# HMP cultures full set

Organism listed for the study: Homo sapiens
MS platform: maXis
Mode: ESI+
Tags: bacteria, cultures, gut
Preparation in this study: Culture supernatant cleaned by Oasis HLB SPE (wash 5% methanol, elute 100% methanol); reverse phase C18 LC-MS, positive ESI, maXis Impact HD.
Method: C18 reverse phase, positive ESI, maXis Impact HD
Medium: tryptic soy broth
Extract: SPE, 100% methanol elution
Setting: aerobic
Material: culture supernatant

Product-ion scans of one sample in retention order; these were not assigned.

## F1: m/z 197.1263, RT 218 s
**dominant [>25%]** 154.0703 169.1305 197.1263
**intermediate [5-25%]** 85.0196 85.0941 97.0940 107.0786 109.0931 124.1060 125.1125 137.0915 146.0491 193.0341
**minor [<5%]** 79.0451 81.0248 81.0626 83.0775 85.0597 90.9410 95.0831 106.0245 119.9375 123.0639 128.0185 136.0714 137.0319 137.0638 139.1063 152.0973 157.1596 162.9675 163.1436 169.1718 177.0896 180.0739 187.0468

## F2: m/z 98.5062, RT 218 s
**dominant [>25%]** 86.9976 88.0164 96.0035
**intermediate [5-25%]** 79.9733 95.0020
**minor [<5%]** 78.9493

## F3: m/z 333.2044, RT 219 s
**dominant [>25%]** 333.2040
**intermediate [5-25%]** 81.0642 97.0595 99.0369 107.0453 149.0927 277.1753
**minor [<5%]** 84.9553 85.0915 100.0127 101.0526 104.9799 109.0208 111.0783 119.0797 121.0979 122.1051 125.0562 129.0904 132.0977 137.0535 141.0478 179.0600 183.1797 193.0855 195.1731 217.1903 219.0499 221.1925 224.1200 263.1507 281.2538 297.2365 298.2463 299.1042 317.2101

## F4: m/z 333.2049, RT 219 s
**dominant [>25%]** 333.2046
**intermediate [5-25%]** 85.0568 95.0767 97.0633 108.0832 113.0908 123.0391 133.0910 141.0890 153.1272 209.1490 249.1036 279.2345 317.2088 331.1859
**minor [<5%]** 85.0200 87.0759 95.0407 96.0821 97.0965 106.0728 111.0735 114.0603 119.0429 141.1219 155.1081 166.1293 171.0122 173.0775 191.1770 212.0949 215.1613 242.2084 249.1398 251.1442 293.7177

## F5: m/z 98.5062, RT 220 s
**dominant [>25%]** 86.9977 96.0022
**intermediate [5-25%]** 75.0178 85.9976 88.0128

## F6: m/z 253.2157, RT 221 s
**dominant [>25%]** 81.0610 95.0803 253.2172
**intermediate [5-25%]** 79.0467 81.0273 85.0202 85.0567 93.0600 97.0605 97.0959 99.0631 109.0921 111.0747 113.0900 120.0852 123.0390 125.0155 135.1080 137.1239 141.1224 149.1264 150.0962 153.0659 154.9860 155.0395 155.0788 157.0979 190.9828 191.1803 193.1004 207.0146 209.1902 219.2056 225.2111 237.1923 243.0627

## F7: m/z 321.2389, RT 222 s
**dominant [>25%]** 319.2225 321.2386
**intermediate [5-25%]** 79.0091 139.0316 167.0314 174.0879 181.0473 279.0323 297.2234 305.2346
**minor [<5%]** 99.0372 117.0641 120.0775 121.0916 122.0320 123.0333 130.0645 160.1171 163.0836 165.0849 168.1463 182.0464 185.0916 187.0263 195.0595 207.0547 209.0891 216.9859 230.0330 233.1303 241.0987 249.1082 303.1943 316.6830 319.1200 319.1664

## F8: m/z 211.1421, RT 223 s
**dominant [>25%]** 211.1421
**intermediate [5-25%]** 86.0907 95.0781
**minor [<5%]** 81.0651 83.0790 85.0558 90.9409 97.0555 97.0931 99.0475 99.1121 107.0773 109.0935 111.0764 113.0536 114.0898 123.1126 136.1167 138.1257 154.0494 154.0707 171.0875 171.1436 176.0963 177.1657 179.0754 181.0098 183.1470 184.1192 184.1677 185.0497 193.1747 194.1116 195.1382 196.1108 209.1059

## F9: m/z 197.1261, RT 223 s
**dominant [>25%]** 197.1251
**intermediate [5-25%]** 83.0763 85.0212 95.0801 98.0533 109.0582 109.0959 115.1075 137.0330 141.0886 154.0638 163.0777 163.1457 169.1277 184.1108 195.0143
**minor [<5%]** 83.0423 97.0964 99.0379 107.0742 110.0566 110.0990 111.0349 112.9849 118.9363 123.1087 136.0650 141.1358 153.0279 154.9912 155.1127 161.1211 169.0316 173.0104 173.0880 181.1529

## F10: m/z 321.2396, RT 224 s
**dominant [>25%]** 319.2253 321.2398
**intermediate [5-25%]** 136.0525 151.0662 167.0260 168.9819 179.0685 181.0489 197.1312 235.1259 238.0808 287.1465 303.2349 319.1880
**minor [<5%]** 85.0221 91.0481 109.0916 159.0666 164.0497 169.1322 180.0670 181.0841 186.0499 201.0380 201.9500 203.0510 205.0369 217.0774 235.0449 237.1837 245.1037 249.1734 261.0783 289.1308 299.1995 311.1083

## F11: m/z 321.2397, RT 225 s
**dominant [>25%]** 319.2256 321.2405
**intermediate [5-25%]** 83.0773 94.0665 95.0529 105.0654 121.0573 150.9682 169.0836 171.0098 181.0399 183.1108 188.1294 191.0231 195.0579 195.1067 201.0298 219.0854 225.1474 229.9905 231.0460 237.1442 249.1688 251.1588 263.1914 303.6860 319.1912
**minor [<5%]** 84.9534 122.0250 123.0363 137.0620 172.0877 179.0660 273.1428 279.1657 291.1635

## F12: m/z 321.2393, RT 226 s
**dominant [>25%]** 319.2256 321.2413
**intermediate [5-25%]** 93.0628 122.0295 123.0376 125.0669 152.0344 171.0262 181.0460 235.1442 263.1298 317.0996 319.1807
**minor [<5%]** 79.0041 85.0931 94.0270 99.0045 101.0246 105.0656 111.1087 113.0224 125.0956 137.0542 149.0536 153.0104 174.1206 187.1129 191.0181 195.0591 195.1097 197.0126 206.1739 207.0460 209.0813 306.2049 309.2250

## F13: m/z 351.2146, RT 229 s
**dominant [>25%]** 125.0144 263.1603 349.2000 351.2139
**intermediate [5-25%]** 93.0241 123.0367 151.0685 153.0504 167.0639 168.1088 181.0445 181.0816 183.0639 193.0838 193.1137 195.0629 195.0995 207.0966 207.1366 209.0748 221.1102 221.1514 223.0944 235.1654 237.1103 249.1113 249.1506 251.1233 263.1321 265.1388 265.1758 266.1516 277.1783 331.1931 331.3052 333.2012

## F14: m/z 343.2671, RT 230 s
**dominant [>25%]** 76.9979 81.0623 95.0089 99.0368 325.2573 326.2616 341.2531
**intermediate [5-25%]** 84.9534 97.0936 107.0149 111.0365 113.0545 113.0878 119.0329 127.0740 139.0298 139.0764 147.0020 149.0505 161.0075 161.1007 163.0259 169.0838 188.1208 199.1057 213.0992 240.1523 247.2408 271.1014 273.1414 283.2146 297.1957 307.2569 321.0531 327.2180 341.1903

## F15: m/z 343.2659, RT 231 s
**dominant [>25%]** 76.9985 95.0105 109.0947 323.2381 325.2523 343.2685
**intermediate [5-25%]** 81.0276 83.0770 95.0796 99.1089 101.0346 104.9881 107.0422 113.1288 119.0613 119.0783 121.0905 145.1033 147.0762 149.1278 165.0858 167.1392 201.0377 210.0952 227.0725 236.1042 253.1503 260.1730 267.1642 268.2401 273.1857 275.1780 291.1925 326.2563 327.2322 341.1989

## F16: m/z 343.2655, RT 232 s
**dominant [>25%]** 95.0100 273.1448 325.2563 326.2621 343.2646
**intermediate [5-25%]** 77.0019 81.0280 83.0759 95.0785 96.0065 97.0950 99.0429 107.0518 109.0942 112.0846 113.0189 113.0972 121.0250 121.0947 129.0755 149.0587 169.0611 169.1211 170.9934 181.1474 185.0954 194.1659 199.0518 230.0959 273.0811 283.2495 285.1721 291.1496 325.0729 327.2632 341.2478

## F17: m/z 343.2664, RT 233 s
**dominant [>25%]** 76.9955 95.0092 325.2556 341.2450
**intermediate [5-25%]** 81.0255 81.0618 88.9465 91.0454 95.0417 95.0793 97.0963 109.0246 109.0621 115.0703 123.1139 127.0336 131.0395 132.0844 141.0823 151.0732 157.0595 171.0183 173.0227 173.0959 187.1174 199.1121 221.1196 225.1938 257.1837 267.1478 305.2032 307.2425 312.9283 326.2600 341.1916 343.2635

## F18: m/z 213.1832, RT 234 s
**dominant [>25%]** 81.0616 84.9465 85.0566 85.0935 86.0857 87.0935 91.0587 93.0643 95.0768 109.0958 113.0863 122.0993 126.0220 129.0118 138.9863 139.1087 140.1388 149.0806 153.1559 165.0406 168.1115 169.0099 169.0544 173.1516 177.1614 180.0932 184.1307 185.1498 187.1196 189.0410 195.0765 195.1350 210.1365 213.1802
**intermediate [5-25%]** 97.0895 115.0703

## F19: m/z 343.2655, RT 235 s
**dominant [>25%]** 76.9982 95.0085 95.0784 113.0203 323.2367 325.2589 326.2623 327.2587 341.2551
**intermediate [5-25%]** 81.0257 81.0630 85.0210 90.9952 91.0465 97.0936 99.0371 109.0952 110.1022 117.0304 121.0607 123.1162 133.0890 139.0671 147.1207 160.0834 177.1653 179.1028 187.0676 201.0880 215.1785 219.0521 226.1520 254.9599 273.1435 309.2449 327.6982

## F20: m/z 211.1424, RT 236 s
**dominant [>25%]** 211.1413
**intermediate [5-25%]** 95.0801 97.0590 113.0865 154.0678 183.1449
**minor [<5%]** 80.0393 81.0623 83.0816 85.0191 85.0955 97.0967 98.0536 106.0588 109.0935 117.0635 121.0987 123.1214 124.0600 131.9680 137.0556 138.1259 148.1102 154.0900 155.1525 156.0106 169.0737 174.9800 175.1362 176.0791 177.1621 192.0842 193.0681 195.1345 200.0977 203.0597

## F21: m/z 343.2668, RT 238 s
**dominant [>25%]** 76.9977 81.0615 95.0065 109.0937 325.2534 341.2478 343.2663
**intermediate [5-25%]** 83.0792 85.0167 85.0577 93.0638 95.0407 99.0785 105.0292 113.0002 113.0195 131.0854 133.0682 157.0603 171.0756 173.0952 174.0518 181.1843 183.0539 188.1031 195.1432 247.2499 256.1111 256.1317 259.1671 270.1939 285.1510 309.2554 326.2617 327.2777 329.2316

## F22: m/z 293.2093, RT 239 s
**dominant [>25%]** 179.1393 291.1963 293.2101
**intermediate [5-25%]** 86.0260 95.0446 95.0814 97.0978 99.0382 108.0465 109.0592 121.0581 125.0188 132.0785 134.9961 137.0581 139.0674 161.1287 166.0878 172.0931 173.0085 183.0793 189.0459 191.1776 193.0827 193.1562 207.1330 213.0676 223.1443 236.1644 237.1928 245.1407 253.1790 254.1488 257.1462 259.2122 270.9600

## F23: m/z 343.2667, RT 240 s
**dominant [>25%]** 95.0101 325.2531 326.2545
**intermediate [5-25%]** 76.9975 81.0279 81.0612 95.0437 95.0761 97.0951 99.0394 99.0751 109.0910 113.0548 123.1117 131.0549 139.0722 147.0429 151.0753 159.0764 167.0271 171.0340 175.0285 187.1178 219.2065 247.2506 259.1742 261.1445 273.1831 285.1834 289.1924 293.2357 307.2445 308.7483 323.2410 324.2454 341.2508

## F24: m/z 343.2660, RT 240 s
**dominant [>25%]** 76.9971 81.0627 95.0098 325.2587 326.2628 341.2540 343.2639
**intermediate [5-25%]** 83.0785 95.0766 96.0473 98.0993 99.0734 109.0975 111.1150 113.0214 113.0881 121.0593 127.0361 127.1109 131.0814 141.0491 165.1235 171.0696 175.0287 187.0825 207.1356 211.1661 219.1267 231.1779 259.1660 287.1557 287.2042 307.2420 323.2726 324.2429 327.2574

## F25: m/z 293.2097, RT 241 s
**dominant [>25%]** 291.1939 293.2089
**intermediate [5-25%]** 90.9398 95.0085 97.0924 99.0368 109.0931 123.1061 125.0151 128.0726 137.0784 137.0909 139.0335 141.0652 141.1213 149.0910 151.1139 176.0287 188.1054 191.1756 193.1526 195.1734 198.1526 203.0654 212.1128 220.1391 235.1630 246.1157 251.1605 253.1644 253.2141 264.2059 274.1769 275.2030 277.2194 287.1531

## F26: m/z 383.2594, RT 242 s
**dominant [>25%]** 381.2439 383.2578
**intermediate [5-25%]** 219.1436 248.0523 381.2068 381.3049 381.3316
**minor [<5%]** 113.9601 115.0271 125.0201 134.9363 148.0412 179.0184 180.0049 187.0022 191.0301 195.1737 197.0170 199.0352 205.9628 219.0546 225.0011 228.0300 242.0858 247.0767 256.1224 268.0768 299.1334 308.7048 319.0500 328.6763 338.2107 348.1474 363.3234 364.2548 365.2891

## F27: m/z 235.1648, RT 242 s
**dominant [>25%]** 209.0998 235.1654
**intermediate [5-25%]** 110.9701 123.1119 133.0035 135.0708 137.0933 144.0776 146.0633 146.9947 151.0191 155.0284 158.0446 163.0222 166.0037 166.0520 167.0561 193.9564 197.0348 197.1294 200.0976 200.9820 203.0555 211.1064 213.0414 217.2021 221.1465
**minor [<5%]** 107.0753 231.0835

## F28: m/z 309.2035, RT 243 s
**dominant [>25%]** 99.0367 113.0555 125.0169 127.1065 137.0557 141.0501 151.0720 153.0506 167.0282 221.1480 235.1657 275.2047 293.2062 307.1892 307.2246 309.2066
**intermediate [5-25%]** 85.0197 91.0491 95.0789 123.1120 133.0593 155.0132 155.1408 171.0106 173.0180 179.1044 181.0791 193.0932 195.0934 197.1514 207.1020 222.1528 224.1237 249.1773 250.1889 251.2030

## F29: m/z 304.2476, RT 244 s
**dominant [>25%]** 81.0599 82.0634 83.0449 85.0186 85.0394 85.0950 95.0793 97.0958 109.0948 111.0383 113.0889 135.1170 136.0786 143.1038 144.9726 151.0694 167.0723 184.0836 188.1221 207.2091 213.0998 221.1509 221.2167 223.1737 226.0806 233.1172 239.1107 242.8259 251.1425 260.1625 262.1954 263.2010 269.2191 273.1751 285.1663 285.2391

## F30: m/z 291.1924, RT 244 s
**dominant [>25%]** 291.1891
**intermediate [5-25%]** 79.0472 83.0804 93.0614 95.0396 97.0483 109.0935 111.1146 121.0972 135.0528 153.0821 155.0163 156.0190 171.0145 187.1206 234.1646 279.0916 289.1586
**minor [<5%]** 96.0819 125.0462 149.0528 151.0213 164.0792 175.0256 177.0416 178.0249 191.0490 191.1692 199.1411 212.0978 219.0143 224.9781 249.1751 260.9514 269.2125 271.2182
